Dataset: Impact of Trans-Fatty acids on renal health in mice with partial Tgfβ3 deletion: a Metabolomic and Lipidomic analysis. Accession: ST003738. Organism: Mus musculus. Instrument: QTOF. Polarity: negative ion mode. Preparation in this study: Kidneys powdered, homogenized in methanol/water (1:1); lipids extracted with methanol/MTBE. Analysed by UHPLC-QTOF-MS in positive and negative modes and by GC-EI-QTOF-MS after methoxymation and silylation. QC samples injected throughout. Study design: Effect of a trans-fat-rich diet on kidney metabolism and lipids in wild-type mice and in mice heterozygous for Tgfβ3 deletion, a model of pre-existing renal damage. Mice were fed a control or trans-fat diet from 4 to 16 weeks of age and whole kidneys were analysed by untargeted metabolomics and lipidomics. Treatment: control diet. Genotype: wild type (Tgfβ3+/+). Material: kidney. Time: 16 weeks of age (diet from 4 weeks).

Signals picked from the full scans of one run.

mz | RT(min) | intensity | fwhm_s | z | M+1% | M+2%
264.964 | 32.81 | 1.3e3 | 10 | - | - | -
254.934 | 32.81 | 1.2e3 | 4 | - | - | -
123.878 | 32.81 | 1.2e3 | 4 | - | - | -
488.829 | 32.81 | 1.1e3 | 20 | - | - | -
140.995 | 32.81 | 1.1e3 | 86 | - | - | -
299.932 | 32.81 | 1.0e3 | 7 | - | - | -
375.951 | 32.81 | 1.0e3 | 6 | - | - | -
328.955 | 32.81 | 9.9e2 | 4 | - | - | -
822.948 | 32.81 | 9.8e2 | 28 | - | - | -
328.984 | 32.82 | 2.5e3 | 23 | - | - | -
209.926 | 32.82 | 1.8e3 | 22 | - | - | -
170.988 | 32.82 | 1.5e3 | 65 | - | - | -
137.900 | 32.82 | 1.4e3 | 12 | - | - | -
338.985 | 32.82 | 1.4e3 | 9 | - | - | -
428.977 | 32.82 | 1.3e3 | 26 | - | - | -
956.964 | 32.82 | 1.3e3 | 737 | - | - | -
472.968 | 32.82 | 1.2e3 | 9 | - | - | -
233.936 | 32.82 | 1.1e3 | 19 | - | - | -
185.925 | 32.82 | 1.1e3 | 9 | - | - | -
790.959 | 32.82 | 9.3e2 | 10 | - | - | -
228.990 | 32.84 | 3.1e3 | 30 | - | - | -
223.028 | 32.84 | 3.1e3 | 13 | - | - | -
394.976 | 32.84 | 2.5e3 | 35 | - | - | -
143.937 | 32.84 | 1.6e3 | 15 | - | - | -
129.976 | 32.84 | 1.6e3 | 18 | - | - | -
344.979 | 32.84 | 1.4e3 | 38 | - | - | -
143.949 | 32.84 | 1.1e3 | 16 | - | - | -
439.887 | 32.84 | 1.0e3 | 34 | - | - | -
862.947 | 32.84 | 1.0e3 | 41 | - | - | -
306.914 | 32.84 | 9.9e2 | 7 | - | - | -
904.962 | 32.84 | 9.8e2 | 17 | - | - | -
582.879 | 32.84 | 9.6e2 | 10 | - | - | -
512.973 | 32.86 | 1.7e3 | 54 | - | - | -
666.837 | 32.86 | 1.4e3 | 36 | - | - | -
588.897 | 32.86 | 1.3e3 | 15 | - | - | -
371.900 | 32.86 | 1.1e3 | 36 | - | - | -
297.153 | 32.86 | 1.1e3 | 21 | - | - | -
924.937 | 32.86 | 1.0e3 | 244 | - | - | -
384.935 | 32.87 | 2.5e3 | 18 | - | - | -
452.921 | 32.87 | 1.5e3 | 27 | - | - | -
1045.934 | 32.87 | 1.2e3 | 96 | - | - | -
422.971 | 32.87 | 1.0e3 | 20 | - | - | -
710.968 | 32.87 | 1.0e3 | 37 | - | - | -
293.986 | 32.87 | 1.0e3 | 18 | - | - | -
772.950 | 32.87 | 9.7e2 | 26 | - | - | -
104.996 | 32.89 | 1.4e3 | 56 | - | - | -
500.977 | 32.89 | 1.0e3 | 45 | - | - | -
660.971 | 32.91 | 1.1e3 | 32 | - | - | -
626.969 | 32.92 | 1.4e3 | 125 | - | - | -
762.955 | 32.92 | 1.3e3 | 123 | - | - | -
532.865 | 32.92 | 1.3e3 | 29 | - | - | -
706.958 | 32.92 | 1.0e3 | 75 | - | - | -
534.863 | 32.92 | 9.7e2 | 16 | - | - | -
800.956 | 32.94 | 1.7e3 | 69 | - | - | -
608.804 | 32.94 | 1.3e3 | 37 | - | - | -
624.963 | 32.94 | 1.1e3 | 70 | - | - | -
876.952 | 32.96 | 1.3e3 | 68 | - | - | -
744.779 | 32.96 | 1.1e3 | 37 | - | - | -
810.961 | 32.96 | 9.7e2 | 16 | - | - | -
776.959 | 32.97 | 1.8e3 | 73 | - | - | -
464.878 | 32.97 | 1.5e3 | 32 | - | - | -
826.956 | 32.97 | 1.5e3 | 96 | - | - | -
750.775 | 32.97 | 9.4e2 | 9 | - | - | -
1036.992 | 32.99 | 1.7e3 | 106 | - | - | -
678.794 | 32.99 | 1.6e3 | 34 | - | - | -
130.940 | 33.01 | 3.2e3 | 80 | - | - | -
792.950 | 33.01 | 1.4e3 | 116 | - | - | -
746.780 | 33.01 | 1.1e3 | 32 | - | - | -
476.832 | 33.02 | 2.5e3 | 36 | - | - | -
136.894 | 33.02 | 1.7e3 | 35 | - | - | -
680.793 | 33.02 | 1.4e3 | 36 | - | - | -
600.852 | 33.02 | 1.2e3 | 29 | - | - | -
682.790 | 33.02 | 1.1e3 | 24 | - | - | -
668.838 | 33.02 | 1.1e3 | 27 | - | - | -
544.820 | 33.04 | 1.9e3 | 34 | - | - | -
542.821 | 33.06 | 2.1e3 | 36 | - | - | -
610.807 | 33.06 | 1.7e3 | 34 | - | - | -
812.951 | 33.06 | 1.1e3 | 102 | - | - | -
760.736 | 33.06 | 1.0e3 | 29 | - | - | -
181.992 | 33.06 | 9.8e2 | 35 | - | - | -
294.872 | 33.07 | 9.6e2 | 13 | - | - | -
475.839 | 33.07 | 9.3e2 | 17 | - | - | -
1023.976 | 33.09 | 2.3e3 | 682 | - | - | -
214.913 | 33.09 | 1.7e3 | 32 | - | - | -
624.763 | 33.09 | 1.2e3 | 32 | - | - | -
86.953 | 33.11 | 2.7e3 | 201 | - | - | -
726.962 | 33.11 | 1.6e3 | 86 | - | - | -
148.940 | 33.11 | 1.5e3 | 9 | - | - | -
206.874 | 33.11 | 1.2e3 | 26 | - | - | -
492.907 | 33.11 | 1.2e3 | 31 | - | - | -
614.802 | 33.11 | 1.1e3 | 28 | - | - | -
892.943 | 33.11 | 1.0e3 | 41 | - | - | -
262.912 | 33.12 | 1.5e3 | 83 | - | - | -
690.749 | 33.12 | 1.3e3 | 32 | - | - | -
442.902 | 33.12 | 1.1e3 | 12 | - | - | -
473.836 | 33.12 | 9.7e2 | 33 | - | - | -
446.905 | 33.14 | 1.4e3 | 145 | - | - | -
325.904 | 33.14 | 1.3e3 | 33 | - | - | -
308.906 | 33.14 | 1.2e3 | 25 | - | - | -
595.966 | 33.16 | 2.1e3 | 56 | - | - | -
795.719 | 33.16 | 1.2e3 | 37 | - | - | -
328.875 | 33.16 | 1.2e3 | 32 | - | - | -
642.898 | 33.17 | 1.5e3 | 22 | - | - | -
692.750 | 33.17 | 1.2e3 | 31 | - | - | -
303.913 | 33.17 | 1.1e3 | 20 | - | - | -
748.779 | 33.17 | 1.0e3 | 32 | - | - | -
216.909 | 33.17 | 9.4e2 | 9 | - | - | -
194.924 | 33.19 | 3.1e3 | 37 | - | - | -
895.945 | 33.19 | 2.3e3 | 63 | - | - | -
330.897 | 33.19 | 2.2e3 | 33 | - | - | -
478.828 | 33.19 | 1.6e3 | 36 | - | - | -
88.945 | 33.19 | 1.6e3 | 36 | - | - | -
742.891 | 33.19 | 1.1e3 | 28 | - | - | -
408.844 | 33.21 | 1.6e3 | 34 | - | - | -
692.894 | 33.21 | 1.3e3 | 31 | - | - | -
546.817 | 33.21 | 1.2e3 | 37 | - | - | -
758.737 | 33.21 | 1.0e3 | 32 | - | - | -
116.986 | 33.21 | 1.0e3 | 10 | - | - | -
480.825 | 33.21 | 1.0e3 | 28 | - | - | -
474.834 | 33.22 | 3.0e3 | 35 | - | - | -
132.935 | 33.22 | 1.6e3 | 24 | - | - | -
612.806 | 33.22 | 1.5e3 | 33 | - | - | -
458.862 | 33.22 | 1.3e3 | 87 | - | - | -
106.927 | 33.24 | 2.1e3 | 38 | - | - | -
257.919 | 33.24 | 1.4e3 | 34 | - | - | -
157.967 | 33.24 | 1.1e3 | 30 | - | - | -
393.895 | 33.24 | 9.9e2 | 35 | - | - | -
341.861 | 33.24 | 9.5e2 | 19 | - | - | -
346.911 | 33.24 | 9.5e2 | 17 | - | - | -
442.910 | 33.24 | 9.3e2 | 7 | - | - | -
390.874 | 33.26 | 1.5e3 | 37 | - | - | -
138.891 | 33.26 | 1.5e3 | 28 | - | - | -
592.902 | 33.26 | 1.5e3 | 28 | - | - | -
148.940 | 33.26 | 1.4e3 | 9 | - | - | -
120.896 | 33.26 | 1.3e3 | 26 | - | - | -
143.936 | 33.26 | 1.3e3 | 9 | - | - | -
622.765 | 33.26 | 1.2e3 | 35 | - | - | -
542.905 | 33.27 | 1.5e3 | 31 | - | - | -
410.841 | 33.27 | 1.0e3 | 30 | - | - | -
116.879 | 33.27 | 1.0e3 | 22 | - | - | -
121.029 | 33.29 | 9.7e2 | 7 | - | - | -
118.896 | 33.31 | 1.5e3 | 49 | - | - | -
351.904 | 33.32 | 2.4e3 | 32 | - | - | -
792.887 | 33.32 | 1.1e3 | 29 | - | - | -
395.899 | 33.32 | 9.6e2 | 34 | - | - | -
185.947 | 33.32 | 9.5e2 | 11 | - | - | -
203.973 | 33.34 | 3.1e3 | 34 | - | - | -
692.957 | 33.34 | 2.1e3 | 77 | - | - | -
926.948 | 33.34 | 1.2e3 | 36 | - | - | -
208.870 | 33.34 | 1.1e3 | 21 | - | - | -
147.893 | 33.36 | 1.9e3 | 39 | - | - | -
856.947 | 33.36 | 1.1e3 | 70 | - | - | -
742.954 | 33.37 | 1.8e3 | 125 | - | - | -
173.962 | 33.37 | 1.8e3 | 15 | - | - | -
344.859 | 33.37 | 1.6e3 | 48 | - | - | -
376.927 | 33.37 | 1.6e3 | 42 | - | - | -
353.899 | 33.37 | 1.3e3 | 35 | - | - | -
514.876 | 33.37 | 1.2e3 | 18 | - | - | -
756.955 | 33.37 | 1.0e3 | 39 | - | - | -
217.952 | 33.39 | 3.1e3 | 35 | - | - | -
390.905 | 33.39 | 1.4e3 | 67 | - | - | -
756.737 | 33.39 | 1.1e3 | 30 | - | - | -
945.942 | 33.41 | 2.3e3 | 64 | - | - | -
157.931 | 33.41 | 1.6e3 | 39 | - | - | -
471.835 | 33.41 | 1.2e3 | 32 | - | - | -
485.857 | 33.41 | 1.2e3 | 29 | - | - | -
540.899 | 33.41 | 1.1e3 | 20 | - | - | -
187.942 | 33.42 | 3.1e3 | 32 | - | - | -
139.892 | 33.42 | 2.8e3 | 109 | - | - | -
144.958 | 33.42 | 2.7e3 | 100 | - | - | -
178.911 | 33.42 | 2.4e3 | 31 | - | - | -
175.910 | 33.42 | 2.3e3 | 35 | - | - | -
620.764 | 33.42 | 1.8e3 | 14 | - | - | -
363.883 | 33.42 | 1.6e3 | 10 | - | - | -
539.896 | 33.42 | 1.4e3 | 68 | - | - | -
143.945 | 33.42 | 1.4e3 | 6 | - | - | -
686.749 | 33.42 | 1.3e3 | 11 | - | - | -
688.749 | 33.42 | 1.3e3 | 11 | - | - | -
158.868 | 33.42 | 1.2e3 | 8 | - | - | -
672.778 | 33.42 | 1.1e3 | 31 | - | - | -
689.819 | 33.42 | 1.0e3 | 8 | - | - | -
171.947 | 33.42 | 9.8e2 | 26 | - | - | -
231.931 | 33.44 | 3.2e3 | 41 | - | - | -
481.857 | 33.44 | 2.4e3 | 9 | - | - | -
326.878 | 33.44 | 2.3e3 | 36 | - | - | -
512.873 | 33.44 | 2.3e3 | 9 | - | - | -
526.850 | 33.44 | 2.2e3 | 26 | 1 | 41 | 52
172.909 | 33.44 | 2.2e3 | 36 | - | - | -
404.846 | 33.44 | 2.1e3 | 10 | - | - | -
380.921 | 33.44 | 2.0e3 | 22 | - | - | -
141.890 | 33.44 | 2.0e3 | 43 | - | - | -
824.944 | 33.44 | 1.4e3 | 67 | - | - | -
303.913 | 33.44 | 1.4e3 | 8 | - | - | -
495.835 | 33.44 | 1.2e3 | 6 | - | - | -
606.791 | 33.44 | 1.1e3 | 26 | - | - | -
1061.635 | 33.44 | 1.1e3 | 20 | - | - | -
881.946 | 33.44 | 1.0e3 | 46 | - | - | -
285.939 | 33.44 | 9.9e2 | 37 | - | - | -
334.867 | 33.46 | 2.2e3 | 9 | - | - | -
483.856 | 33.46 | 2.1e3 | 15 | - | - | -
618.763 | 33.46 | 1.8e3 | 9 | - | - | -
272.866 | 33.46 | 1.7e3 | 15 | - | - | -
56.964 | 33.46 | 1.6e3 | 13 | - | - | -
604.790 | 33.46 | 1.4e3 | 11 | - | - | -
1075.615 | 33.46 | 1.4e3 | 11 | - | - | -
658.804 | 33.46 | 1.4e3 | 6 | - | - | -
616.763 | 33.46 | 1.4e3 | 5 | - | - | -
272.960 | 33.46 | 1.3e3 | 8 | - | - | -
113.941 | 33.46 | 1.1e3 | 79 | - | - | -
674.781 | 33.46 | 1.0e3 | 29 | - | - | -
654.802 | 33.46 | 9.9e2 | 6 | - | - | -
534.805 | 33.47 | 2.5e3 | 8 | - | - | -
232.893 | 33.47 | 2.5e3 | 8 | - | - | -
518.830 | 33.47 | 2.3e3 | 6 | - | - | -
163.978 | 33.47 | 2.2e3 | 39 | - | - | -
70.999 | 33.47 | 2.2e3 | 8 | - | - | -
602.787 | 33.47 | 2.0e3 | 8 | - | - | -
470.818 | 33.47 | 2.0e3 | 6 | - | - | -
96.939 | 33.47 | 2.0e3 | 43 | - | - | -
664.765 | 33.47 | 1.9e3 | 6 | - | - | -
57.962 | 33.47 | 1.8e3 | 32 | - | - | -
536.807 | 33.47 | 1.8e3 | 10 | - | - | -
56.944 | 33.47 | 1.7e3 | 7 | - | - | -
586.815 | 33.47 | 1.7e3 | 6 | - | - | -
670.775 | 33.47 | 1.6e3 | 7 | - | - | -
732.745 | 33.47 | 1.6e3 | 6 | - | - | -
465.821 | 33.47 | 1.4e3 | 5 | - | - | -
874.941 | 33.47 | 1.3e3 | 75 | - | - | -
750.717 | 33.47 | 1.2e3 | 7 | - | - | -
502.852 | 33.47 | 1.1e3 | 6 | - | - | -
684.739 | 33.47 | 1.0e3 | 5 | - | - | -
612.754 | 33.49 | 2.7e3 | 8 | - | - | -
318.892 | 33.49 | 2.4e3 | 8 | - | - | -
452.845 | 33.49 | 2.3e3 | 9 | - | - | -
596.779 | 33.49 | 2.2e3 | 7 | - | - | -
598.780 | 33.49 | 2.1e3 | 7 | - | - | -
308.907 | 33.49 | 2.0e3 | 9 | - | - | -
511.828 | 33.49 | 1.9e3 | 9 | - | - | -
219.952 | 33.49 | 1.8e3 | 91 | - | - | -
600.774 | 33.49 | 1.7e3 | 7 | - | - | -
666.764 | 33.49 | 1.5e3 | 8 | - | - | -
246.886 | 33.49 | 1.5e3 | 6 | - | - | -
580.802 | 33.49 | 1.4e3 | 6 | - | - | -
850.952 | 33.49 | 1.4e3 | 67 | - | - | -
682.738 | 33.49 | 1.3e3 | 7 | - | - | -
538.801 | 33.49 | 1.2e3 | 5 | - | - | -
648.787 | 33.49 | 1.2e3 | 5 | - | - | -
234.888 | 33.49 | 1.1e3 | 5 | - | - | -
674.957 | 33.49 | 1.1e3 | 100 | - | - | -
440.886 | 33.49 | 1.1e3 | 32 | - | - | -
816.701 | 33.49 | 1.1e3 | 6 | - | - | -
548.797 | 33.49 | 9.7e2 | 9 | - | - | -
92.902 | 33.51 | 2.7e3 | 14 | - | - | -
86.977 | 33.51 | 2.5e3 | 8 | - | - | -
178.950 | 33.51 | 2.3e3 | 9 | - | - | -
294.884 | 33.51 | 2.3e3 | 6 | - | - | -
614.755 | 33.51 | 2.2e3 | 6 | - | - | -
211.919 | 33.51 | 2.2e3 | 11 | - | - | -
129.937 | 33.51 | 2.2e3 | 38 | - | - | -
278.905 | 33.51 | 2.0e3 | 5 | - | - | -
484.803 | 33.51 | 1.9e3 | 5 | - | - | -
120.938 | 33.51 | 1.8e3 | 14 | - | - | -
150.962 | 33.51 | 1.7e3 | 16 | - | - | -
464.831 | 33.51 | 1.5e3 | 9 | - | - | -
274.861 | 33.51 | 1.5e3 | 38 | - | - | -
372.899 | 33.51 | 1.5e3 | 9 | - | - | -
134.960 | 33.51 | 1.5e3 | 5 | - | - | -
550.794 | 33.51 | 1.2e3 | 6 | - | - | -
330.886 | 33.51 | 1.2e3 | 28 | - | - | -
746.713 | 33.51 | 1.1e3 | 5 | - | - | -
520.831 | 33.51 | 1.0e3 | 7 | - | - | -
525.800 | 33.51 | 9.6e2 | 6 | - | - | -
57.951 | 33.52 | 2.8e3 | 12 | - | - | -
583.748 | 33.52 | 2.7e3 | 7 | - | - | -
137.900 | 33.52 | 2.4e3 | 15 | - | - | -
213.916 | 33.52 | 2.3e3 | 12 | - | - | -
521.775 | 33.52 | 2.3e3 | 8 | - | - | -
480.812 | 33.52 | 2.2e3 | 20 | - | - | -
455.792 | 33.52 | 2.1e3 | 12 | - | - | -
275.904 | 33.52 | 2.1e3 | 18 | - | - | -
303.862 | 33.52 | 2.1e3 | 24 | - | - | -
421.838 | 33.52 | 2.1e3 | 10 | - | - | -
435.816 | 33.52 | 2.1e3 | 8 | - | - | -
505.803 | 33.52 | 2.0e3 | 11 | - | - | -
326.833 | 33.52 | 2.0e3 | 7 | - | - | -
567.772 | 33.52 | 1.9e3 | 8 | - | - | -
88.934 | 33.52 | 1.7e3 | 14 | - | - | -
497.844 | 33.52 | 1.7e3 | 9 | - | - | -
347.819 | 33.52 | 1.6e3 | 11 | - | - | -
378.081 | 33.52 | 1.6e3 | 19 | - | - | -
651.736 | 33.52 | 1.6e3 | 9 | - | - | -
433.824 | 33.52 | 1.6e3 | 6 | - | - | -
375.843 | 33.52 | 1.5e3 | 5 | - | - | -
628.741 | 33.52 | 1.5e3 | 4 | - | - | -
454.847 | 33.52 | 1.5e3 | 10 | - | - | -
478.818 | 33.52 | 1.4e3 | 11 | - | - | -
420.790 | 33.52 | 1.4e3 | 31 | - | - | -
489.825 | 33.52 | 1.3e3 | 11 | - | - | -
619.771 | 33.52 | 1.3e3 | 10 | - | - | -
166.923 | 33.52 | 1.2e3 | 12 | - | - | -
194.951 | 33.52 | 1.1e3 | 10 | - | - | -
168.990 | 33.54 | 3.2e3 | 11 | - | - | -
420.842 | 33.54 | 3.0e3 | 6 | - | - | -
158.940 | 33.54 | 2.7e3 | 32 | - | - | -
248.884 | 33.54 | 2.5e3 | 12 | - | - | -
194.989 | 33.54 | 2.4e3 | 8 | - | - | -
353.858 | 33.54 | 2.3e3 | 57 | - | - | -
244.984 | 33.54 | 2.2e3 | 9 | - | - | -
214.925 | 33.54 | 2.2e3 | 9 | - | - | -
378.980 | 33.54 | 2.1e3 | 8 | - | - | -
585.749 | 33.54 | 2.1e3 | 8 | - | - | -
258.983 | 33.54 | 2.0e3 | 13 | - | - | -
248.963 | 33.54 | 2.0e3 | 25 | - | - | -
406.861 | 33.54 | 2.0e3 | 7 | - | - | -
171.875 | 33.54 | 1.9e3 | 24 | - | - | -
204.894 | 33.54 | 1.9e3 | 13 | - | - | -
312.856 | 33.54 | 1.7e3 | 13 | - | - | -
423.835 | 33.54 | 1.7e3 | 5 | - | - | -
372.975 | 33.54 | 1.6e3 | 7 | - | - | -
635.759 | 33.54 | 1.3e3 | 5 | - | - | -
456.792 | 33.54 | 1.3e3 | 6 | - | - | -
250.884 | 33.54 | 1.3e3 | 6 | - | - | -
134.914 | 33.54 | 1.1e3 | 94 | - | - | -
406.812 | 33.54 | 1.0e3 | 6 | - | - | -
163.926 | 33.56 | 3.2e3 | 37 | - | - | -
215.866 | 33.56 | 2.9e3 | 14 | - | - | -
203.890 | 33.56 | 2.7e3 | 7 | - | - | -
172.991 | 33.56 | 2.7e3 | 7 | - | - | -
451.970 | 33.56 | 2.1e3 | 11 | - | - | -
200.990 | 33.56 | 2.0e3 | 4 | - | - | -
377.949 | 33.56 | 1.9e3 | 10 | - | - | -
296.991 | 33.56 | 1.9e3 | 15 | - | - | -
368.052 | 33.56 | 1.8e3 | 10 | - | - | -
68.996 | 33.56 | 1.7e3 | 22 | - | - | -
118.898 | 33.56 | 1.5e3 | 11 | - | - | -
95.953 | 33.56 | 1.5e3 | 7 | - | - | -
1019.957 | 33.56 | 1.3e3 | 9 | - | - | -
208.984 | 33.56 | 1.3e3 | 9 | - | - | -
225.898 | 33.56 | 1.2e3 | 7 | - | - | -
854.968 | 33.56 | 1.2e3 | 6 | - | - | -
938.934 | 33.56 | 1.2e3 | 7 | - | - | -
240.856 | 33.57 | 3.0e3 | 5 | - | - | -
205.841 | 33.57 | 3.0e3 | 4 | - | - | -
124.890 | 33.57 | 2.9e3 | 7 | - | - | -
297.828 | 33.57 | 2.8e3 | 9 | - | - | -
146.869 | 33.57 | 2.7e3 | 5 | - | - | -
197.891 | 33.57 | 2.4e3 | 9 | - | - | -
750.959 | 33.57 | 2.0e3 | 15 | - | - | -
198.892 | 33.57 | 1.8e3 | 10 | - | - | -
358.023 | 33.57 | 1.5e3 | 5 | - | - | -
888.938 | 33.57 | 1.5e3 | 11 | - | - | -
103.920 | 33.57 | 1.5e3 | 5 | - | - | -
243.891 | 33.57 | 1.4e3 | 14 | - | - | -
87.925 | 33.57 | 1.3e3 | 18 | - | - | -
123.902 | 33.59 | 3.1e3 | 10 | - | - | -
182.916 | 33.59 | 3.1e3 | 11 | - | - | -
227.913 | 33.59 | 3.1e3 | 9 | - | - | -
166.866 | 33.59 | 3.1e3 | 7 | - | - | -
235.859 | 33.59 | 2.8e3 | 5 | - | - | -
650.966 | 33.59 | 2.7e3 | 10 | - | - | -
293.901 | 33.59 | 2.3e3 | 6 | - | - | -
337.206 | 33.59 | 2.1e3 | 8 | - | - | -
700.962 | 33.59 | 2.1e3 | 60 | - | - | -
153.900 | 33.59 | 1.7e3 | 5 | - | - | -
342.830 | 33.59 | 1.6e3 | 9 | - | - | -
441.941 | 33.59 | 1.6e3 | 4 | - | - | -
201.894 | 33.59 | 1.6e3 | 10 | - | - | -
397.227 | 33.59 | 1.5e3 | 16 | - | - | -
184.922 | 33.59 | 1.4e3 | 6 | - | - | -
168.867 | 33.59 | 1.3e3 | 5 | - | - | -
208.840 | 33.59 | 1.2e3 | 7 | - | - | -
983.992 | 33.61 | 2.8e3 | 24 | - | - | -
447.974 | 33.61 | 2.5e3 | 13 | 1 | 40 | 51
107.907 | 33.61 | 2.3e3 | 10 | - | - | -
226.922 | 33.61 | 2.1e3 | 11 | - | - | -
109.904 | 33.61 | 1.6e3 | 6 | - | - | -
331.955 | 33.61 | 1.1e3 | 5 | - | - | -
345.959 | 33.61 | 1.0e3 | 8 | - | - | -
359.971 | 33.61 | 1.0e3 | 4 | - | - | -
196.912 | 33.61 | 9.7e2 | 4 | - | - | -
426.969 | 33.62 | 3.1e3 | 15 | - | - | -
838.941 | 33.62 | 1.7e3 | 16 | - | - | -
269.131 | 33.62 | 1.5e3 | 19 | - | - | -
400.973 | 33.62 | 1.5e3 | 14 | - | - | -
303.931 | 33.62 | 1.3e3 | 15 | - | - | -
451.804 | 33.66 | 1.4e3 | 28 | - | - | -
216.873 | 33.66 | 1.2e3 | 51 | - | - | -
321.896 | 33.66 | 1.1e3 | 12 | - | - | -
56.944 | 33.66 | 1.1e3 | 13 | - | - | -
611.717 | 33.66 | 1.0e3 | 33 | - | - | -
304.867 | 33.66 | 9.9e2 | 16 | - | - | -
219.875 | 33.66 | 9.9e2 | 5 | - | - | -
498.787 | 33.67 | 1.8e3 | 48 | - | - | -
162.951 | 33.67 | 1.4e3 | 67 | - | - | -
323.128 | 33.67 | 1.3e3 | 19 | - | - | -
484.808 | 33.67 | 1.2e3 | 21 | - | - | -
444.010 | 33.67 | 1.2e3 | 24 | - | - | -
585.757 | 33.67 | 9.5e2 | 19 | - | - | -
375.844 | 33.67 | 9.3e2 | 15 | - | - | -
455.800 | 33.69 | 2.2e3 | 31 | - | - | -
